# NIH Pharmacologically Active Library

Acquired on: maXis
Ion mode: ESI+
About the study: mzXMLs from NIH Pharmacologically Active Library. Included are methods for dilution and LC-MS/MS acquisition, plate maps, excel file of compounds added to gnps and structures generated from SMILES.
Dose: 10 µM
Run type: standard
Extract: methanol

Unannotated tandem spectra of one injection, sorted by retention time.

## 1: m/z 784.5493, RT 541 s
m/z:
122.0948 123.0955 781.5211 93.0277 237.1801 772.0093 124.0882 158.9645 781.7504 154.0150 226.9488 135.0022 419.2346 605.3919
Intensity:
999 378 288 247 243 238 230 206 206 201 185 177 177 177

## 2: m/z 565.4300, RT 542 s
m/z:
563.3717 565.4235 226.9507 158.9648 521.3838 122.0922 523.3879 231.1017 311.2961 282.2794 525.4134 123.1147 227.0772 312.3203
Intensity:
999 773 369 193 173 156 141 135 133 130 130 125 123 123

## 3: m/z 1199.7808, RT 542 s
m/z:
1199.7667 564.2139 1197.7500 537.3962 219.1732 540.4075 1196.7490 1195.8203 117.0930 1175.6031 675.3469 922.5941 922.9005 557.8264
Intensity:
999 138 136 117 112 93 75 73 63 63 61 61 61 58

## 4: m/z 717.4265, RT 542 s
m/z:
497.2760 498.2798 441.2155 717.4189 226.9524 442.2098 103.0352 499.2714 575.3687 156.1441 164.1172 494.2986 684.9608 136.1030
Intensity:
999 367 228 159 134 122 108 106 99 97 95 95 88 86

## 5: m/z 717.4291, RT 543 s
m/z:
497.2786 498.2825 717.4286 226.9534 441.2192 645.3287 278.1461 455.1960 158.9697 137.0963 499.2804 252.0390 385.1614 715.7613
Intensity:
999 316 112 106 103 91 69 67 64 63 63 62 62 62

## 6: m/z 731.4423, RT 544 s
m/z:
619.3043 687.4304 620.3154 615.3491 676.3779 616.3689 686.4458 687.4660 122.0966 705.3312 728.9898 105.0021 219.9157 226.9482
Intensity:
999 743 698 517 386 340 329 307 301 301 295 290 290 284

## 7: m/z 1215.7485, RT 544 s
m/z:
553.3870 1215.7379 313.1817 554.4002 263.1980 1022.0876 1213.7371 359.0329 226.9581 281.0539 244.1613 396.9154 264.9756 367.0586
Intensity:
999 525 399 324 294 253 242 220 205 205 198 190 183 183

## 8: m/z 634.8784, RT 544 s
m/z:
158.9668 226.9531 108.0815 311.2943 185.0620 110.1084 227.9449 549.4255 156.0970 459.2560 109.0791 479.9527 240.9191 273.1895
Intensity:
999 914 700 493 341 335 311 305 292 292 268 268 256 256

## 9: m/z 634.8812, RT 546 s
m/z:
226.9502 158.9606 313.1839 122.0834 183.0774 348.1070 250.8619 577.0459 128.9754 514.4250 283.2760 311.2940 369.1856 528.9624
Intensity:
999 351 336 273 258 253 239 229 224 224 219 219 219 219

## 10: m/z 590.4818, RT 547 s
m/z:
549.4103 546.3786 587.5365 588.4119 547.3944 122.0954 310.3280 121.0630 392.1990 587.4504 284.8545 530.4510 175.1508 282.3007
Intensity:
999 567 531 531 477 468 468 432 414 414 405 396 378 378

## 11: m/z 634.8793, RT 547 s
m/z:
593.4576 226.9499 158.9631 184.8925 243.9405 362.9444 595.5264 112.9712 215.1311 190.1597 597.3589 500.7847 196.9394 228.9556
Intensity:
999 785 761 631 618 595 595 571 571 559 559 547 535 523

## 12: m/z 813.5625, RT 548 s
m/z:
813.5544 226.9498 534.3816 349.1434 179.1106 264.9007 339.0097 298.8618 240.1318 607.3867 686.8264 285.2004 371.1687 549.4109
Intensity:
999 393 278 268 259 249 249 244 219 219 219 204 204 204

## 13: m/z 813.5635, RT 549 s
m/z:
813.5609 158.9671 305.2368 766.5997 122.0965 552.7516 720.6518 298.8619 150.1299 184.8914 219.1665 244.9299 282.8927 537.3903
Intensity:
999 436 274 259 228 228 223 218 213 208 208 208 208 208

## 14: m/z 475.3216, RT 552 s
m/z:
475.3242 134.1020 213.1071 473.4736 135.1134 161.8762 416.3265 421.2098 278.8004 286.8095 413.2823 429.0188 342.2057 358.1299
Intensity:
999 385 353 353 307 307 281 281 248 242 242 242 222 209

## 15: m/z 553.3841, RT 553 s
m/z:
117.9580 550.5736 511.3947 95.0156 551.3423 51.0407 341.9325 144.0738 298.3387 167.9383 99.9503 318.8491 261.9324 290.2612
Intensity:
999 477 470 418 410 388 373 365 358 350 336 336 328 328

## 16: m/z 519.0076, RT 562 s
m/z:
214.9190 423.2953 433.9574 454.9280 346.3637 184.1668 232.9297 245.9432 218.9103 234.1829 508.9323 150.9651 294.9661 140.9187
Intensity:
999 985 970 970 757 714 714 714 699 685 685 671 671 657

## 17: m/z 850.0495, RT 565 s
m/z:
808.0067 807.9991 809.0039 625.6512 676.0086 595.0453 144.9254 353.9798 722.1646 183.2119 299.9605 733.6340 543.9525 745.5526
Intensity:
999 839 425 335 324 271 244 244 234 229 229 229 213 213

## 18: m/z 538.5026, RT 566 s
m/z:
386.4690 424.4723 453.2655 395.9955 525.0370 427.0007 451.4876 469.7862 416.4844 321.9453 179.0467 351.9867 443.8069 155.9824
Intensity:
999 526 473 458 428 421 421 398 383 360 353 338 338 330

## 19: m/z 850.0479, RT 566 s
m/z:
807.9855 616.0995 213.0342 675.9783 648.2485 746.3676 411.9517 684.3250 661.6185 808.9847 388.9850 618.1712 655.9890 340.9253
Intensity:
999 401 305 305 262 262 256 256 251 246 240 240 240 219

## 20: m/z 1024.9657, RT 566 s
m/z:
1001.9279 1003.9255 1002.9393 131.9624 248.8889 983.9845 633.8770 790.0470 864.3456 420.1439 969.0703 1002.8878 394.7133 586.9360
Intensity:
999 522 408 273 263 239 224 204 204 199 199 199 194 194

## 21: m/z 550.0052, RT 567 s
m/z:
115.9604 166.9439 449.7722 232.9336 299.9190 386.4612 342.9117 547.7327 113.9632 227.0200 307.2358 431.9569 178.9428 321.9114
Intensity:
999 287 250 229 217 213 197 197 192 192 188 188 184 184

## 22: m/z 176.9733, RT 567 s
m/z:
113.9654 120.0489 92.8999 160.0957 121.0344 131.9716 136.9261 168.9404 101.9471 117.9257 160.1159 121.9580
Intensity:
999 854 818 799 763 745 745 708 672 672 618 436

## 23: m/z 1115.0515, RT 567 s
m/z:
194.0353 196.0360 195.0373 197.0369 174.1354 149.0515 198.0451 202.0112 1081.3326 636.7415 204.0275 197.1051 909.9102 985.7461
Intensity:
999 551 199 171 118 101 100 98 88 87 85 83 83 83

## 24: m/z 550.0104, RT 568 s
m/z:
115.9618 133.9690 543.9682 341.9330 273.6960 246.9242 166.0299 154.9997 309.9454 247.9189 321.9255 486.2295 293.9312 499.7693
Intensity:
999 557 500 436 424 405 386 367 367 360 360 360 354 354

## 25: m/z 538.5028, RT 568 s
m/z:
433.9584 452.0039 173.1180 414.2740 308.3114 404.4887 138.8942 376.8298 101.9491 287.1229 156.8911 341.9368 353.7852 148.9835
Intensity:
999 847 797 797 759 708 696 683 670 645 632 632 632 619

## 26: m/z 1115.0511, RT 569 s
m/z:
194.0355 196.0342 202.0084 734.4269 839.3858 784.0062 913.6365 150.9871 614.1501 796.8253 204.0247 1016.4636 995.6624 165.9761
Intensity:
999 558 238 212 187 178 174 168 165 165 162 152 149 146

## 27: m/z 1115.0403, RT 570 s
m/z:
194.0358 196.0300 192.0188 176.0228 190.0060 195.0384 197.0019 194.0758 522.9055 175.9973 795.7025 528.2805 164.9828 946.5277
Intensity:
999 477 211 171 118 116 110 108 108 97 97 93 91 91

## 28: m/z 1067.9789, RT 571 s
m/z:
164.9829 1067.9929 174.9815 1003.8948 863.6737 778.6269 148.9690 341.8560 1003.9768 162.9846 408.8798 970.6580 217.0885 230.8900
Intensity:
999 788 766 710 611 555 533 533 533 522 511 500 455 455

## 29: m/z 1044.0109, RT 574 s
m/z:
122.9969 124.9958 805.8226 195.0345 140.9943 120.9813 241.0703 859.8871 829.9785 944.0305 883.9525 74.0300 714.1588 194.0341
Intensity:
999 443 428 376 360 346 346 293 285 285 278 270 263 248

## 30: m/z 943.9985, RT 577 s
m/z:
406.3038 601.2855 727.0666 130.0852 318.7955 369.2426 768.0385 60.8894 193.1214 830.0071 817.4860 826.5245 865.6277 545.9363
Intensity:
999 999 953 846 814 768 753 676 661 630 615 615 584 569

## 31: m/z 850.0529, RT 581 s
m/z:
807.9996 471.9637 563.9751 675.9712 809.0009 628.9561 714.4940 635.6724 782.0012 148.8815 227.9207 488.7124 810.0054 359.9466
Intensity:
999 313 269 251 186 179 176 169 169 165 155 148 148 141

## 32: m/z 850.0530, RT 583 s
m/z:
808.0012 809.0035 808.0845 378.2965 216.9272 813.0652 668.0286 177.9805 254.9669 245.9308 781.1168 805.2581 176.9994 241.9458
Intensity:
999 441 249 185 166 166 162 155 155 151 151 151 147 147

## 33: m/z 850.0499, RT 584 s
m/z:
807.9966 808.9921 809.0535 675.9583 341.9221 111.0816 129.0997 327.9793 591.8116 439.0194 676.0042 348.9800 807.8976 298.1399
Intensity:
999 371 272 245 203 191 191 191 191 188 188 176 172 168

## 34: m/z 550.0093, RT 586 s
m/z:
115.9622 451.4965 442.4834 133.0095 229.9263 462.9655 237.9626 248.9199 452.8804 153.9954 195.1987 453.7703 411.8714 421.9821
Intensity:
999 866 799 746 666 626 599 599 599 586 573 573 559 559

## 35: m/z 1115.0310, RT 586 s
m/z:
194.0357 196.0323 842.4565 204.0560 150.0349 151.9817 174.0176 176.0264 197.0438 773.6034 225.9659 158.9747 204.0105 922.0411
Intensity:
999 300 153 147 141 141 141 133 130 130 127 121 121 115

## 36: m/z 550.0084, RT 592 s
m/z:
115.9598 454.9444 176.9887 184.9481 360.9221 304.8160 229.9240 483.8362 122.9976 341.2524 497.9733 185.9482 395.9797 509.9022
Intensity:
999 496 417 402 395 374 367 345 338 338 331 309 309 309

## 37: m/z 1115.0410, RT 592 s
m/z:
194.0328 196.0358 195.0594 111.0521 504.3625 127.8701 195.0316 197.0324 213.0080 960.5452 107.9697 221.9982 545.2435 788.6658
Intensity:
999 735 215 198 186 182 169 161 157 157 153 153 153 153

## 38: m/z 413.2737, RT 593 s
m/z:
150.1397 314.3726 143.1007 159.0674 338.9255 142.9507 182.1037 219.0693 333.8698 395.1881 374.8590 240.0856 373.7769 301.9804
Intensity:
999 641 620 558 484 431 400 389 389 368 358 337 326 315

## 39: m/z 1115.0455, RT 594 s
m/z:
194.0366 132.9933 354.8566 152.9967 192.0222 644.7823 1019.9627 195.0314 199.0997 849.6751 287.1903 929.2172 190.9371 397.8348
Intensity:
999 249 226 221 194 190 190 185 185 181 176 172 163 163

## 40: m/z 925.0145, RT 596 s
m/z:
922.0095 923.0112 789.9883 677.9716 453.9339 565.9623 790.9933 319.9365 247.9299 321.9289 433.9446 411.9405 657.9553 453.9604
Intensity:
999 307 138 82 53 43 40 33 32 31 26 24 24 23

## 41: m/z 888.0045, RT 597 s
m/z:
396.3205 583.1139 690.7335 750.6476 455.8242 587.6741 767.6800 656.1727 666.6606 698.6757 732.8956 436.1049 350.3830 692.6860
Intensity:
999 854 763 708 690 618 599 581 581 581 563 545 472 418

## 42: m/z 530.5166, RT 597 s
m/z:
454.9390 321.9053 292.9289 134.9911 448.7936 339.9706 387.8162 412.8572 484.8087 421.8673 151.9890 286.9711 309.0106 325.2527
Intensity:
999 871 856 699 642 628 628 571 571 542 528 485 485 485

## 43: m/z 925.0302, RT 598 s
m/z:
922.0089 923.0099 789.9890 677.9785 565.9653 453.9491 454.9361 543.9543 925.0197 790.9781 321.9338 341.9382 433.9385 389.9318
Intensity:
999 268 130 82 69 63 39 32 31 30 29 26 25 23

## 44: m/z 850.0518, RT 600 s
m/z:
807.9937 808.9969 431.9544 501.0159 551.6478 657.0142 451.9445 173.9883 471.9551 655.9739 359.9397 319.9230 606.8179 552.0171
Intensity:
999 448 273 251 251 251 246 224 224 224 218 213 207 202

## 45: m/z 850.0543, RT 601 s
m/z:
807.9990 675.9905 245.9422 610.7173 675.5397 215.7989 416.9269 584.9852 451.9576 656.0137 398.1089 566.8833 693.9865 431.9470
Intensity:
999 509 375 315 315 309 309 279 272 272 254 242 236 230

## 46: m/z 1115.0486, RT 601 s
m/z:
194.0333 1057.9480 863.9789 235.0659 195.0389 177.0379 192.1038 208.9598 943.9591 518.4454 195.1279 524.1301 668.7904 192.8908
Intensity:
999 288 237 227 222 217 207 192 187 177 161 161 161 156
